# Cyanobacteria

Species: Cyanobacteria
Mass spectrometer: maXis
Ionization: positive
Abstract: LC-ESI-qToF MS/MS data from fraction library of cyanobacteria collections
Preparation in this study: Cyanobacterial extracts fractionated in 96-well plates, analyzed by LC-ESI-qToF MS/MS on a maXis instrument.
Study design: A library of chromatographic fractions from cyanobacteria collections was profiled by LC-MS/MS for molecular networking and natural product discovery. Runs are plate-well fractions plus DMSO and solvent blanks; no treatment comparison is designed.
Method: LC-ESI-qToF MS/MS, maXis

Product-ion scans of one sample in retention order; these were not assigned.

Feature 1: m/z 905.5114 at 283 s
strong (>30%): 905.522
medium (5-30%): 133.107 141.053 252.129 289.147 296.115 345.131 385.175 392.306 401.273 444.292 445.291 449.335 498.133 538.137 554.387 584.352 617.249 704.808 735.395 737.344 752.454 805.928 808.427 899.449 901.610 902.535 903.581

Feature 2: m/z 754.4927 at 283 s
strong (>30%): 385.178
medium (5-30%): 121.096 129.054 144.092 147.079 147.103 150.081 199.114 214.073 238.129 285.238 313.178 330.176 366.292 385.396 386.183 387.180 390.279 391.315 392.311 403.181 408.356 409.347 413.210 707.209 751.517 752.514 754.489

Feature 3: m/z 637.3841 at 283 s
strong (>30%): 637.391
medium (5-30%): 125.052 201.124 222.989 231.121 243.117 257.143 266.098 313.305 359.221 362.930 363.241 384.174 385.176 386.193 511.258 518.365 539.264 543.185 551.276 575.295 606.812 633.452 634.405 634.468 635.303 635.359 635.398

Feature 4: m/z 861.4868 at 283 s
strong (>30%): 861.496
weak (<5%): 109.033 149.133 171.116 191.180 295.167 313.273 315.174 372.216 385.181 397.145 473.225 490.386 494.570 595.181 643.387 675.419 699.361 718.381 719.384 747.366 749.377 851.605 857.554 858.413 858.536 859.486 859.555

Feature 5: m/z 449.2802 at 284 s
strong (>30%): 385.177 447.270 447.305
medium (5-30%): 109.062 113.044 128.036 155.060 179.105 185.104 243.120 250.123 270.164 272.997 283.131 309.274 315.153 317.879 337.161 366.296 371.162 371.230 376.171 386.158 400.798 403.188 419.176 420.166 424.181

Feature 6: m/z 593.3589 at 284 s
strong (>30%): 593.365
medium (5-30%): 183.095 195.099 199.093 213.099 214.066 226.950 230.082 245.082 278.141 306.212 306.899 331.229 386.181 393.308 433.958 458.814 467.228 485.529 574.350 582.342 582.885 590.389 591.389 591.846
weak (<5%): 145.102 398.415 484.472

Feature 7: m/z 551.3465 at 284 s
strong (>30%): 549.342 551.353
medium (5-30%): 127.031 157.081 184.069 186.086 217.056 228.094 329.157 385.185 389.320 395.355 399.218 415.177 423.202 429.027 430.797 439.143 462.083 463.222 463.308 472.353 473.134 491.152 491.219 526.068 548.353 548.842

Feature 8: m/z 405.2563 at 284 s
strong (>30%): 405.261
medium (5-30%): 116.077 125.108 152.027 169.190 182.977 192.890 203.163 213.032 269.037 294.132 320.189 323.191 325.216 335.331 337.078 347.230 348.257 359.205 362.176 363.194 364.195 364.684 383.698 384.322 385.138 386.187 403.241

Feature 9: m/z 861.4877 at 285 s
strong (>30%): 861.495
medium (5-30%): 521.154
weak (<5%): 105.035 149.060 195.146 239.177 243.080 314.670 344.315 371.156 402.745 420.264 462.225 464.156 471.193 475.305 499.307 618.318 640.312 690.324 721.554 735.435 790.356 801.590 806.516 857.534 858.525 859.473

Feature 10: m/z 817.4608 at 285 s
strong (>30%): 817.470
medium (5-30%): 385.176 813.523
weak (<5%): 96.019 135.086 176.090 191.103 226.959 267.011 371.165 386.174 391.168 391.290 445.260 445.328 478.204 539.190 560.100 687.822 747.392 748.357 772.643 778.468 802.503 813.627 814.529 815.331 815.511

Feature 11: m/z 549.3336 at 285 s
strong (>30%): 549.340
medium (5-30%): 105.075 125.906 154.059 162.992 169.045 228.166 315.722 380.396 413.224 414.199 423.197 463.240 489.308 506.191 546.372 547.365
weak (<5%): 197.083 230.085 241.120 254.137 294.091 328.119 375.109 436.238 477.229 486.196 519.794

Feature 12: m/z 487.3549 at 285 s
strong (>30%): 401.171 487.362
medium (5-30%): 119.090 148.078 153.062 155.030 166.088 186.056 231.097 266.052 283.175 315.177 359.211 365.144 366.149 368.437 374.832 377.195 400.225 402.174 419.186 424.202 425.186 430.228 441.244 442.192 460.161 469.351

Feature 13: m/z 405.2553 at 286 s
strong (>30%): 405.261
medium (5-30%): 105.068 111.060 122.062 198.143 201.048 206.019 225.113 227.070 231.106 240.246 269.148 273.248 283.259 300.159 316.660 323.081 327.074 341.231 362.195 363.202 363.348 364.251 367.311 381.220 384.768 403.246
weak (<5%): 364.195

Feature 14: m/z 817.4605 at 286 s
strong (>30%): 817.470
weak (<5%): 149.060 150.065 187.040 199.061 199.145 234.190 242.094 284.066 334.184 368.147 385.179 393.312 403.184 413.232 451.747 507.338 543.176 581.373 702.254 748.371 750.463 751.463 759.356 775.040 813.506 814.510 815.504

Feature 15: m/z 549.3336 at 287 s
strong (>30%): 549.338
medium (5-30%): 169.047 179.111 184.104 190.169 194.966 197.076 350.293 385.170 413.139 423.204 425.215 454.195 457.671 513.425 529.393 546.297 546.360 547.366
weak (<5%): 107.085 143.067 158.083 199.097 285.130 367.132 380.214 497.596 529.676

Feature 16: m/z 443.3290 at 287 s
strong (>30%): 140.150 149.063 159.113 160.067 165.094 177.111 180.121 209.190 221.098 241.055 249.224 272.162 273.238 288.694 293.119 315.227 335.149 366.299 367.307 374.301 375.680 376.320 397.154 399.189 425.334 428.232 438.189 441.762

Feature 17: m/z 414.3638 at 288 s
strong (>30%): 131.081 310.310 371.163 371.362 414.368
medium (5-30%): 113.068 114.056 130.100 136.062 159.118 185.822 221.118 255.061 301.139 307.157 310.121 311.305 316.108 327.146 354.335 370.824 372.361 372.405 374.164 386.675 396.358 397.353 412.336

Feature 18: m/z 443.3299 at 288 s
strong (>30%): 190.127 374.299 443.335
medium (5-30%): 127.034 133.085 133.102 150.068 165.097 173.011 176.108 226.821 260.890 264.173 271.144 271.169 272.153 304.002 315.181 337.199 366.346 373.158 375.311 388.948 399.193 403.197 405.249 419.192 440.771

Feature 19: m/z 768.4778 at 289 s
strong (>30%): 149.059 768.484
medium (5-30%): 107.054 121.063 135.121 150.038 191.180 241.160 313.274 336.849 371.158 375.159 375.313 386.178 391.286 425.252 496.114 587.454 635.411 641.339 677.723 693.417 727.325 762.130 765.463 765.534 766.326 766.497

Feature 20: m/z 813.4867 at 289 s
strong (>30%): 107.082 123.117 133.104 169.123 185.134 189.169 297.229 385.178 401.149 403.280 457.177 465.344 499.471 541.299 581.291 599.304 663.536 697.528 715.543 749.458 751.575 775.578 776.575 810.506 811.417 811.516 811.589 813.496

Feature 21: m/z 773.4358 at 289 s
strong (>30%): 773.446
weak (<5%): 129.085 149.059 158.965 159.133 208.135 222.155 251.978 269.217 309.215 357.155 385.181 402.007 407.343 409.285 422.249 424.915 569.088 622.397 652.271 709.826 714.180 759.534 769.490 769.792 770.511 771.430 771.504

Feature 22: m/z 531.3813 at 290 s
strong (>30%): 531.385
medium (5-30%): 111.041 135.082 166.142 171.069 172.023 208.141 221.148 233.174 289.157 291.228 300.104 320.112 351.158 359.202 379.163 385.180 386.169 389.070 397.162 421.225 455.201 471.655 477.282 491.239 496.261 505.748 529.346

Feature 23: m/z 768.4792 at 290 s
strong (>30%): 149.059 311.248 766.427 766.479 768.483
medium (5-30%): 134.950 144.052 150.060 150.104 161.104 186.053 189.128 253.119 259.203 273.077 322.273 323.256 337.269 366.133 374.166 385.170 399.201 414.362 415.196 422.143 465.221 473.264 593.331

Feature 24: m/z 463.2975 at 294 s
strong (>30%): 463.303
medium (5-30%): 315.185 385.181 397.174 398.166 433.192
weak (<5%): 156.087 160.121 188.062 248.145 259.199 261.933 303.732 353.152 359.244 377.112 379.160 384.436 407.178 415.181 417.183 421.240 434.215 448.669 452.844 460.208 461.282 461.357

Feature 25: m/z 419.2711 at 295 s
strong (>30%): 419.277
medium (5-30%): 95.050 139.122 172.060 174.139 175.106 191.109 241.197 309.295 320.161 334.170 338.176 345.168 363.219 410.752
weak (<5%): 338.249 396.219 401.177

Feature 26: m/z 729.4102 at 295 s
strong (>30%): 115.966 133.100 163.073 254.165 331.049 371.177 374.297 376.318 377.325 385.181 386.182 386.245 395.340 403.185 429.275 444.162 479.388 498.329 509.362 524.637 553.371 563.184 574.780 625.947 626.375 659.708 727.451 727.607

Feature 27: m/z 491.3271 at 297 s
strong (>30%): 135.119 313.966 337.160 343.141 351.127 378.179 477.377 488.361 489.321 489.791
medium (5-30%): 111.042 127.037 131.085 142.060 149.133 186.086 196.131 243.127 259.132 377.202 381.181 413.225 445.274 458.932 467.278 477.311 488.814 489.140

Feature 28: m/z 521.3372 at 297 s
strong (>30%): 521.343
medium (5-30%): 105.072 157.195 197.142 219.090 235.083 243.122 257.060 284.076 298.269 336.118 341.029 381.197 385.176 393.103 395.141 413.144 432.182 436.158 439.748 453.169 458.175 458.672 461.171 474.179 489.254 493.215 519.390

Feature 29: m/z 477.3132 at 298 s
strong (>30%): 477.317
medium (5-30%): 96.042 111.039 127.043 148.131 149.058 181.052 226.956 229.066 240.984 312.112 326.020 327.031 338.106 353.058 377.181 397.169 412.160 413.141 414.385 415.135 430.174 456.205 472.184 474.822 475.307 475.361 475.813

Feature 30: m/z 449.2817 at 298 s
strong (>30%): 447.306 449.286
medium (5-30%): 107.965 111.045 163.083 163.113 177.127 207.059 281.092 282.131 294.842 333.174 337.159 343.056 356.082 361.699 370.330 371.159 385.068 385.181 387.246 427.149 437.348 445.702
weak (<5%): 200.072 236.902 419.175 442.189
